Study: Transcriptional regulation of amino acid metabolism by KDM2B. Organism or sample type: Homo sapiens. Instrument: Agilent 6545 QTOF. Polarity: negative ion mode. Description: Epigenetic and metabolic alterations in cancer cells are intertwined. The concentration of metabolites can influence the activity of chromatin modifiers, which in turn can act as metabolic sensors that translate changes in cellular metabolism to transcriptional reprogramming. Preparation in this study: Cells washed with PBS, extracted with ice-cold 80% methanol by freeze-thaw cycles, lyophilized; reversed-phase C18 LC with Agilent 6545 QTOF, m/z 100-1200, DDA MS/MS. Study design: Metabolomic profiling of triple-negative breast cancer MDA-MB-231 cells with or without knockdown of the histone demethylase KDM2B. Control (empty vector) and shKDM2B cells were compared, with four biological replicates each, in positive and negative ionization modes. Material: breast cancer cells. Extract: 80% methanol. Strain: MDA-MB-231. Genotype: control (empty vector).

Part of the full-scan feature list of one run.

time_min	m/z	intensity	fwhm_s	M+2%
1.48	199.804	1.5e5	6	-
1.48	244.923	1.4e5	11	-
1.48	263.960	1.2e5	4	-
1.48	104.034	9.8e4	7	-
1.48	218.035	8.9e4	10	-
1.48	269.959	6.2e4	3	-
1.48	665.870	5.7e4	7	-
1.48	544.936	5.6e4	6	-
1.48	644.989	5.2e4	6	-
1.48	372.793	4.1e4	4	-
1.48	418.929	3.9e4	4	-
1.49	197.807	2.8e5	9	-
1.49	214.883	2.7e5	4	-
1.49	256.876	2.4e5	7	-
1.49	270.798	1.8e5	6	-
1.49	607.911	1.7e5	7	-
1.49	261.963	1.7e5	4	-
1.49	182.021	1.4e5	4	-
1.49	218.873	1.3e5	6	-
1.49	267.066	8.5e4	3	-
1.49	318.876	8.3e4	6	-
1.49	271.992	7.8e4	4	-
1.49	579.916	7.5e4	7	-
1.49	609.908	6.2e4	10	-
1.49	129.054	5.4e4	15	-
1.49	286.070	5.3e4	4	-
1.49	281.054	5.0e4	6	-
1.49	687.019	4.7e4	6	-
1.49	578.515	4.1e4	5	-
1.51	212.886	3.9e5	4	-
1.51	585.929	3.3e5	13	-
1.51	159.009	3.2e5	11	-
1.51	234.894	2.9e5	9	-
1.51	268.801	2.6e5	4	-
1.51	208.844	1.8e5	6	-
1.51	266.804	1.8e5	5	-
1.51	228.902	1.5e5	6	-
1.51	587.927	1.2e5	8	-
1.51	222.915	1.2e5	6	-
1.51	220.870	1.2e5	6	-
1.51	278.830	1.1e5	5	-
1.51	306.919	9.4e4	6	-
1.51	274.887	9.4e4	4	-
1.51	314.835	9.1e4	6	-
1.51	232.944	9.0e4	10	-
1.51	330.801	8.8e4	4	-
1.51	743.974	7.7e4	5	-
1.51	110.898	7.6e4	8	-
1.51	230.047	7.5e4	4	-
1.51	301.018	7.4e4	4	-
1.51	316.947	7.1e4	8	-
1.51	266.905	6.8e4	9	-
1.51	239.043	4.2e4	3	-
1.51	540.894	4.2e4	7	-
1.51	172.041	4.0e4	3	-
1.51	395.145	3.9e4	3	-
1.51	469.050	3.8e4	4	-
1.51	745.971	3.8e4	6	-
1.52	215.032	3.5e5	7	-
1.52	162.838	3.3e5	6	-
1.52	160.841	2.9e5	9	-
1.52	210.842	2.4e5	6	-
1.52	528.138	2.2e5	4	-
1.52	238.931	1.8e5	6	-
1.52	249.971	1.8e5	4	-
1.52	251.968	1.4e5	3	-
1.52	164.835	9.6e4	6	-
1.52	298.887	9.6e4	5	-
1.52	288.859	9.5e4	6	-
1.52	140.911	7.9e4	7	-
1.52	178.017	7.8e4	4	-
1.52	276.832	6.9e4	6	-
1.52	314.049	6.4e4	3	-
1.52	359.168	6.3e4	4	-
1.52	326.759	5.9e4	5	-
1.52	215.991	5.7e4	4	-
1.52	316.832	5.6e4	5	-
1.52	550.119	5.2e4	3	-
1.52	462.952	4.7e4	4	-
1.52	667.868	4.6e4	4	-
1.52	617.940	3.9e4	10	-
1.52	284.775	3.8e4	4	-
1.53	226.951	3.1e5	3	-
1.53	282.914	3.0e5	4	-
1.53	142.995	2.8e5	8	-
1.53	117.018	2.6e5	6	-
1.53	286.955	2.1e5	4	-
1.53	320.092	2.0e5	4	-
1.53	284.910	1.6e5	4	-
1.53	194.058	1.4e5	4	-
1.53	240.928	1.1e5	6	-
1.53	344.940	1.1e5	5	-
1.53	460.953	1.0e5	10	-
1.53	356.981	8.9e4	3	-
1.53	292.942	8.7e4	5	-
1.53	340.871	8.3e4	4	-
1.53	236.891	7.9e4	11	-
1.53	342.869	7.7e4	3	-
1.53	675.979	7.3e4	4	-
1.53	199.037	6.9e4	4	-
1.53	119.945	6.8e4	8	-
1.53	519.084	6.3e4	5	-
1.53	467.091	6.0e4	4	-
1.53	366.921	6.0e4	4	-
1.53	673.992	5.7e4	6	-
1.53	100.007	4.8e4	5	-
1.53	384.933	4.7e4	6	-
1.53	260.931	4.6e4	4	-
1.53	302.971	4.5e4	4	-
1.53	118.929	4.3e4	6	-
1.53	207.836	3.8e4	7	-
1.54	213.001	2.7e5	4	-
1.54	313.017	2.6e5	4	-
1.54	497.102	2.2e5	5	-
1.54	242.991	1.6e5	5	-
1.54	217.119	1.4e5	4	-
1.54	335.000	1.4e5	4	-
1.54	210.043	9.8e4	4	-
1.54	586.060	5.4e4	5	-
1.55	536.042	2.6e5	4	-
1.55	142.050	6.1e4	6	-
1.55	646.034	5.3e4	5	-
1.55	605.912	4.9e4	9	-
1.55	975.119	4.5e4	3	-
1.55	259.007	4.0e4	4	-
1.55	356.059	3.7e4	4	-
1.57	463.971	3.6e5	4	-
1.57	472.001	3.4e5	4	32
1.57	523.998	3.2e5	4	-
1.57	773.058	2.2e5	4	-
1.57	299.037	1.8e5	4	-
1.57	519.931	1.7e5	4	-
1.57	521.928	1.6e5	4	-
1.57	875.034	1.5e5	4	-
1.57	419.988	1.4e5	2	-
1.57	897.014	1.0e5	4	-
1.57	501.991	8.9e4	4	-
1.57	610.057	8.4e4	4	-
1.57	795.068	8.3e4	4	-
1.57	392.061	8.2e4	4	-
1.57	775.056	7.8e4	4	-
1.57	579.888	7.6e4	4	-
1.57	529.958	7.5e4	3	-
1.57	593.999	7.5e4	4	-
1.57	831.020	7.3e4	3	-
1.57	581.932	7.3e4	4	-
1.57	525.970	6.7e4	4	-
1.57	480.077	6.7e4	4	-
1.57	789.080	6.4e4	4	-
1.57	577.890	5.9e4	4	-
1.57	477.947	5.5e4	4	-
1.57	811.062	5.3e4	4	-
1.57	572.019	4.9e4	3	-
1.57	372.064	4.9e4	4	-
1.57	997.100	4.9e4	4	-
1.57	634.019	4.7e4	4	-
1.57	817.049	4.6e4	4	-
1.57	783.090	4.5e4	3	-
1.57	497.951	4.3e4	4	-
1.57	1062.167	4.1e4	4	-
1.57	546.984	3.7e4	4	-
1.58	683.150	2.4e5	3	-
1.58	180.972	2.3e5	8	-
1.58	170.943	1.6e5	9	-
1.58	853.052	1.4e5	4	-
1.58	705.133	9.1e4	3	-
1.58	750.059	8.7e4	4	-
1.58	563.991	5.3e4	4	-
1.58	583.930	4.7e4	3	-
1.58	196.037	4.6e4	3	-
1.58	452.083	4.3e4	4	-
1.59	248.960	3.6e5	4	-
1.59	336.087	2.9e5	4	-
1.59	248.039	1.9e5	3	-
1.59	394.045	1.4e5	4	-
1.59	228.064	1.1e5	12	-
1.59	567.915	9.2e4	6	-
1.59	434.065	8.3e4	4	-
1.59	576.910	7.9e4	4	-
1.59	170.023	4.6e4	4	-
1.59	247.027	4.1e4	8	-
1.59	255.059	3.7e4	3	-
1.60	384.030	1.6e5	5	-
1.60	709.116	1.4e5	3	-
1.60	173.005	1.2e5	4	-
1.60	166.050	1.1e5	3	-
1.60	604.905	1.1e5	8	-
1.60	275.088	9.5e4	4	-
1.60	378.097	7.3e4	3	-
1.60	548.096	5.5e4	3	-
1.61	388.013	2.9e5	2	-
1.61	835.057	1.8e5	3	-
1.61	697.104	1.0e5	2	-
1.61	680.112	8.4e4	4	-
1.62	813.071	3.8e5	8	-
1.62	325.071	3.0e5	4	-
1.62	964.207	2.8e5	2	-
1.62	360.048	2.7e5	3	-
1.62	733.116	2.4e5	3	-
1.62	206.066	2.3e5	3	-
1.62	392.035	1.9e5	6	-
1.62	651.115	1.5e5	8	-
1.62	935.143	6.8e4	4	-
1.62	717.110	5.8e4	4	-
1.62	771.083	5.6e4	3	-
1.62	913.157	5.1e4	4	-
1.63	711.135	3.7e5	6	-
1.63	667.133	3.4e5	6	-
1.63	931.236	2.6e5	3	-
1.63	866.660	1.8e5	5	-
1.63	710.079	1.7e5	7	-
1.63	749.101	1.6e5	8	-
1.63	254.077	1.5e5	7	-
1.63	976.219	1.2e5	3	-
1.63	595.149	1.0e5	7	-
1.63	432.488	9.6e4	8	-
1.63	1086.777	7.8e4	4	-
1.63	160.006	7.5e4	5	-
1.63	129.054	6.5e4	4	-
1.65	629.156	3.7e5	5	-
1.65	260.070	3.3e5	6	-
1.65	1084.776	2.8e5	4	-
1.65	370.056	2.4e5	6	-
1.65	936.238	1.9e5	4	-
1.65	627.139	1.5e5	4	-
1.65	538.147	1.4e5	5	-
1.65	321.063	1.4e5	4	-
1.65	1020.201	1.2e5	5	-
1.65	274.104	1.1e5	6	-
1.65	337.082	1.1e5	5	-
1.65	210.087	9.5e4	6	-
1.65	290.100	7.5e4	6	-
1.65	867.159	6.8e4	4	-
1.65	297.077	6.4e4	3	-
1.66	320.055	3.1e5	6	-
1.66	944.715	2.7e5	3	-
1.66	952.232	2.0e5	4	-
1.66	945.218	1.5e5	6	-
1.66	661.146	1.4e5	3	-
1.66	228.098	1.2e5	4	-
1.66	276.065	7.1e4	4	-
1.66	950.253	5.3e4	4	-
1.67	1098.252	2.9e5	4	-
1.67	305.087	2.2e5	5	-
1.67	249.054	1.5e5	5	-
1.67	791.101	1.5e5	8	-
1.67	1086.276	1.5e5	3	-
1.67	586.030	8.7e4	5	-
1.68	694.129	3.6e5	6	-
1.68	662.604	1.9e5	4	-
1.68	419.445	1.9e5	5	-
1.68	708.106	1.8e5	6	-
1.68	172.029	1.4e5	8	-
1.68	204.032	1.2e5	6	-
1.68	999.199	9.9e4	5	-
1.68	891.130	8.3e4	4	-
1.69	278.125	2.3e5	9	-
1.69	1123.223	1.4e5	3	-
1.69	203.036	1.2e5	4	-
1.69	726.117	1.2e5	5	-
1.69	692.112	1.1e5	6	-
1.69	255.082	5.4e4	10	-
1.70	418.091	1.5e5	3	-
1.70	126.997	1.1e5	7	-
1.70	99.007	8.9e4	16	-
1.72	125.000	3.8e5	6	-
1.72	396.045	2.4e5	4	-
1.72	720.059	2.2e5	3	29
1.72	752.134	2.1e5	5	-
1.72	584.046	1.8e5	5	-
1.72	835.055	1.5e5	5	-
1.72	377.113	1.3e5	3	-
1.72	503.107	1.3e5	5	-
1.72	344.032	1.3e5	3	-
1.72	760.078	1.2e5	7	-
1.72	840.046	8.4e4	5	-
1.72	774.115	6.3e4	3	-
1.73	386.016	2.8e5	4	-
1.73	244.050	2.1e5	3	-
1.73	730.089	1.9e5	6	-
1.73	410.124	1.7e5	4	-
1.73	476.095	1.2e5	3	-
1.73	388.014	1.0e5	4	-
1.74	208.982	2.3e5	5	-
1.74	189.020	1.9e5	19	-
1.74	269.025	1.5e5	4	-
1.74	190.039	1.4e5	8	-
1.74	204.988	1.4e5	4	-
1.74	164.037	1.2e5	8	-
1.74	474.104	1.1e5	3	-
1.74	648.932	9.6e4	5	-
1.74	413.080	9.5e4	3	-
1.74	253.059	4.6e4	4	-
1.74	160.029	4.2e4	5	-
1.75	498.103	3.8e5	4	-
1.75	542.067	2.3e5	3	-
1.75	256.094	2.2e5	4	-
1.75	854.129	1.1e5	4	-
1.75	262.039	8.2e4	4	-
1.75	876.108	6.0e4	3	-
1.75	431.092	5.4e4	6	-
1.75	178.939	5.0e4	4	-
1.75	403.194	4.2e4	4	-
1.75	233.946	3.8e4	5	-
1.76	507.993	1.6e5	24	-
1.76	359.047	1.6e5	4	-
1.76	361.038	1.2e5	4	-
1.76	325.015	1.1e5	4	-
1.76	381.030	6.1e4	3	-
1.76	564.048	6.0e4	4	-
1.76	166.013	5.3e4	4	-
1.76	625.946	5.1e4	8	-
1.76	448.018	3.7e4	7	-
1.77	213.000	3.5e5	6	-
1.77	427.010	3.3e5	4	-
1.77	368.963	3.1e5	5	-
1.77	408.011	2.4e5	5	-
1.77	249.091	1.9e5	4	-
1.77	275.022	1.8e5	4	-
1.77	390.944	1.6e5	4	-
1.77	293.032	9.8e4	6	-
1.77	448.992	8.6e4	4	-
1.77	628.056	7.8e4	10	-
1.77	185.056	7.2e4	4	-
1.77	380.113	6.6e4	4	-
1.77	884.068	5.8e4	4	-
1.77	274.025	4.8e4	4	-
1.77	619.037	3.8e4	3	-
1.77	374.959	3.7e4	4	-
1.78	270.960	3.9e5	6	36
1.78	310.978	3.0e5	6	-
1.78	280.988	2.6e5	6	-
1.78	216.019	2.3e5	6	-
1.78	203.048	1.7e5	4	-
1.78	347.109	1.5e5	8	-
1.78	261.023	1.2e5	6	-
1.78	289.936	1.0e5	6	-
1.78	291.053	9.5e4	4	-
1.78	332.960	8.0e4	5	-
1.78	279.907	5.7e4	5	-
1.78	603.964	4.8e4	15	-
1.78	296.962	4.7e4	6	-
1.78	275.997	4.4e4	4	-
1.78	308.934	3.8e4	4	-
1.78	330.916	3.8e4	4	-
1.80	142.995	2.7e5	11	-
1.80	463.999	8.0e4	10	-
1.80	342.076	7.7e4	6	-
1.80	234.894	7.5e4	10	-
1.80	264.951	6.5e4	6	-
1.80	263.021	5.3e4	4	-
1.80	286.934	4.9e4	6	-
1.80	605.912	3.9e4	10	-
1.80	348.976	3.9e4	6	-
1.80	305.030	3.8e4	4	-
1.81	529.121	2.9e5	5	-
1.81	164.956	2.0e5	8	-
1.81	198.917	1.5e5	11	-
1.81	551.105	6.3e4	4	-
1.81	585.929	5.5e4	8	-
1.81	319.114	5.5e4	4	-
1.81	594.876	5.1e4	17	-
1.81	412.927	4.8e4	6	-
1.82	302.099	3.6e5	5	-
1.82	289.067	2.4e5	4	-
1.82	295.096	2.0e5	5	-
1.82	243.061	2.0e5	4	-
1.82	434.134	1.5e5	4	-
1.82	424.977	6.7e4	9	-
1.82	228.064	6.5e4	12	-
1.82	244.923	5.6e4	10	-
1.82	152.882	4.4e4	7	-
1.82	499.975	4.3e4	8	-
1.82	444.021	4.0e4	7	-
1.83	204.042	3.0e5	4	-
1.83	660.156	9.7e4	4	-
1.83	576.910	9.0e4	12	-
1.83	231.098	8.2e4	6	-
1.83	682.139	8.0e4	4	-
1.83	503.959	4.9e4	19	-
1.84	154.927	2.7e5	11	-
1.84	150.055	1.5e5	4	-
1.84	755.076	1.2e5	10	-
1.84	604.905	1.1e5	23	-
1.84	206.039	9.6e4	3	-
1.84	180.972	7.8e4	7	-
1.84	166.050	5.5e4	4	-
1.84	513.514	4.9e4	6	-
1.86	526.089	2.8e5	5	35
1.86	500.118	2.6e5	6	-
1.86	566.107	1.7e5	6	-
1.86	548.069	1.1e5	5	43
1.86	113.987	8.4e4	10	-
1.86	504.107	8.0e4	5	-
1.86	646.073	7.8e4	6	-
1.86	558.098	7.8e4	4	-
1.86	131.033	7.7e4	16	-
1.86	213.888	7.5e4	6	-
1.86	232.082	6.3e4	4	-
1.86	203.034	4.0e4	7	-
